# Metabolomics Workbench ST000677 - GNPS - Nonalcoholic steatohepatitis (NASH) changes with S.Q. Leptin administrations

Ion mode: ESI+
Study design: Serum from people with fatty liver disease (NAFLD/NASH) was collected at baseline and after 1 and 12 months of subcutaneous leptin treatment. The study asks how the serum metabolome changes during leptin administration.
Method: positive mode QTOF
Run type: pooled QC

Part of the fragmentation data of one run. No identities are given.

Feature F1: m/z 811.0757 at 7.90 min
792.667 [1.000]
751.576 [0.728]
627.584 [0.464]
630.615 [0.410]
264.267 [0.277]
612.605 [0.121]
184.073 [0.083]
626.583 [0.066]
648.628 [0.059]
750.577 [0.054]
793.674 [0.041]
282.277 [0.034]
752.584 [0.022]
614.620 [0.022]

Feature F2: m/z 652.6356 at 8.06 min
652.630 [1.000]
355.285 [0.607]
379.284 [0.407]
575.500 [0.257]
617.550 [0.171]
547.479 [0.154]
519.443 [0.147]
435.356 [0.107]
407.320 [0.099]
59.062 [0.091]
617.519 [0.078]
263.237 [0.068]
635.575 [0.067]
576.585 [0.056]

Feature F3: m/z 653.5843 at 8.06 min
59.062 [1.000]
356.288 [0.580]
548.480 [0.532]
380.284 [0.476]
618.540 [0.389]
576.505 [0.353]
355.284 [0.331]
436.343 [0.315]
520.467 [0.244]
338.276 [0.233]
577.581 [0.225]
379.282 [0.195]
635.605 [0.168]
519.431 [0.167]

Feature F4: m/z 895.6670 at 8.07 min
617.508 [1.000]
895.663 [0.652]
301.142 [0.166]
835.666 [0.153]

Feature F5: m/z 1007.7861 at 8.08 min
1007.788 [1.000]
617.511 [0.944]
413.266 [0.649]
617.562 [0.038]
616.566 [0.034]
876.683 [0.024]

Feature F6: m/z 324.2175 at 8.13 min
324.218 [1.000]
279.154 [0.593]
149.024 [0.512]
279.169 [0.158]
205.089 [0.145]
205.078 [0.058]
289.169 [0.023]

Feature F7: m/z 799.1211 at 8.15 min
780.671 [1.000]
618.617 [0.443]
264.268 [0.248]
600.604 [0.121]
781.676 [0.087]
636.640 [0.071]
619.616 [0.061]
602.613 [0.042]
282.277 [0.040]
184.075 [0.029]
252.271 [0.027]

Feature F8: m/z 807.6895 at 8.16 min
807.681 [1.000]
748.617 [0.155]
624.628 [0.054]
748.552 [0.039]
184.071 [0.038]
748.501 [0.025]
624.564 [0.017]
624.505 [0.015]
185.076 [0.010]
624.527 [0.009]
594.612 [0.009]
624.469 [0.008]
805.125 [0.008]
623.497 [0.005]

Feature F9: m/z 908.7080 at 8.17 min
850.667 [1.000]
908.697 [0.909]
823.665 [0.169]
184.072 [0.067]
823.704 [0.033]
764.602 [0.026]
826.739 [0.025]
855.737 [0.025]

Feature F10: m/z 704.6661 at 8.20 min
704.669 [1.000]
184.073 [0.127]
628.606 [0.079]
59.064 [0.069]
370.365 [0.043]
335.224 [0.041]
646.632 [0.028]
185.076 [0.024]
369.362 [0.016]
262.253 [0.012]
369.346 [0.011]
336.229 [0.010]

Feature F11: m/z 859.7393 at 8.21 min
801.685 [1.000]
859.727 [0.275]
184.073 [0.146]

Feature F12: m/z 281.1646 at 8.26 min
151.027 [1.000]
150.025 [0.896]
149.022 [0.530]
281.162 [0.278]
207.090 [0.217]
206.088 [0.095]
123.038 [0.038]
121.026 [0.033]
205.089 [0.033]
122.031 [0.032]

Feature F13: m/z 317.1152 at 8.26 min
317.117 [1.000]
282.253 [0.085]
281.176 [0.057]
256.966 [0.027]

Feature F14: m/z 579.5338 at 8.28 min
301.141 [1.000]
579.535 [0.212]

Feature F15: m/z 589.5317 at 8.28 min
589.523 [1.000]
370.354 [0.192]
59.061 [0.078]

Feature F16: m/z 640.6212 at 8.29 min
640.621 [1.000]
622.615 [0.360]
605.546 [0.332]
623.546 [0.067]
282.275 [0.053]
604.606 [0.044]
264.261 [0.033]
236.233 [0.031]
339.288 [0.029]
341.295 [0.025]
300.288 [0.023]
340.284 [0.022]
340.303 [0.019]
343.303 [0.012]

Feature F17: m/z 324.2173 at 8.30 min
324.216 [1.000]
279.157 [0.447]
149.022 [0.422]
205.085 [0.178]
307.152 [0.034]
307.255 [0.034]
279.181 [0.033]
205.102 [0.028]
88.110 [0.018]
145.084 [0.016]
113.063 [0.014]

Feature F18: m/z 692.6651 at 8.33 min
692.664 [1.000]
414.268 [0.925]
413.265 [0.555]
301.140 [0.250]
302.142 [0.175]
59.062 [0.072]
675.606 [0.036]
675.543 [0.029]
616.613 [0.024]
674.590 [0.022]
657.576 [0.022]
369.353 [0.020]

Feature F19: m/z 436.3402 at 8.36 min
436.342 [1.000]
391.286 [0.588]
149.026 [0.271]
395.114 [0.109]
377.141 [0.106]
279.161 [0.088]
261.038 [0.085]
377.117 [0.072]
167.033 [0.054]
395.086 [0.048]
419.315 [0.045]
217.052 [0.029]
167.049 [0.025]
279.060 [0.022]

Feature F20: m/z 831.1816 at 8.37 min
824.683 [1.000]
831.170 [0.885]
823.651 [0.401]
824.649 [0.295]
823.704 [0.289]
184.072 [0.244]
823.673 [0.242]
778.606 [0.175]
772.599 [0.171]
822.719 [0.147]
668.653 [0.143]
779.594 [0.143]
640.586 [0.125]
764.588 [0.119]

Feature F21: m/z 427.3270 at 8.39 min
427.324 [1.000]
418.322 [0.299]
185.114 [0.150]
264.278 [0.074]
162.943 [0.073]
222.014 [0.045]
71.086 [0.026]
149.013 [0.019]
139.107 [0.009]

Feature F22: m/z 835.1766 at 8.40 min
835.174 [1.000]
614.622 [0.033]
633.647 [0.025]
805.133 [0.022]
805.634 [0.020]
776.614 [0.016]
632.625 [0.015]
805.661 [0.013]
184.076 [0.010]
474.377 [0.009]
832.496 [0.009]
519.358 [0.009]
615.643 [0.008]
615.616 [0.007]

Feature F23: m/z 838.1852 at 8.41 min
778.608 [1.000]
654.615 [0.649]
779.612 [0.220]
838.181 [0.156]
655.617 [0.082]

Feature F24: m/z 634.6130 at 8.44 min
616.605 [1.000]
634.612 [0.919]
262.253 [0.224]
598.591 [0.105]
264.270 [0.098]
250.249 [0.049]
291.229 [0.043]
280.265 [0.042]
617.428 [0.042]
248.240 [0.036]
252.267 [0.034]
266.248 [0.029]
599.520 [0.026]
617.458 [0.024]

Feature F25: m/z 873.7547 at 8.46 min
815.702 [1.000]
873.745 [0.249]
184.073 [0.116]
814.585 [0.048]

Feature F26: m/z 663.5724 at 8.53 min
663.570 [1.000]
369.353 [0.737]
607.391 [0.623]
495.266 [0.521]
551.329 [0.500]
439.203 [0.132]
295.229 [0.122]
645.563 [0.041]
277.217 [0.038]
477.445 [0.038]
383.140 [0.037]
549.457 [0.022]
189.165 [0.021]
645.623 [0.019]

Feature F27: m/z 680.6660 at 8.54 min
680.665 [1.000]
663.453 [0.524]
407.312 [0.271]
383.315 [0.222]
575.504 [0.216]
607.390 [0.142]
59.063 [0.106]
551.327 [0.088]
495.265 [0.083]
381.301 [0.048]
435.345 [0.042]
603.535 [0.027]
604.610 [0.027]
547.470 [0.024]

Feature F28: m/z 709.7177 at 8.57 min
88.113 [1.000]
604.598 [0.621]
59.064 [0.522]
604.625 [0.477]
664.457 [0.450]
692.498 [0.409]
632.626 [0.391]
622.629 [0.291]
608.395 [0.287]
664.662 [0.200]
236.238 [0.179]
632.599 [0.098]
60.064 [0.060]

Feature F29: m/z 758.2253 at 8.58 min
758.222 [1.000]
281.050 [0.126]
503.107 [0.116]
429.086 [0.078]
341.016 [0.052]
355.069 [0.041]
415.032 [0.036]
221.083 [0.028]
184.072 [0.025]
147.064 [0.014]
326.964 [0.013]
755.807 [0.009]
207.031 [0.008]
475.008 [0.008]

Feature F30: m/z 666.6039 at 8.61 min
631.565 [1.000]
369.333 [0.117]
337.274 [0.107]
339.289 [0.076]
367.320 [0.055]
648.651 [0.054]
648.622 [0.053]
311.291 [0.039]
630.617 [0.035]
649.577 [0.030]
610.401 [0.029]
617.590 [0.026]
263.241 [0.026]
365.304 [0.024]
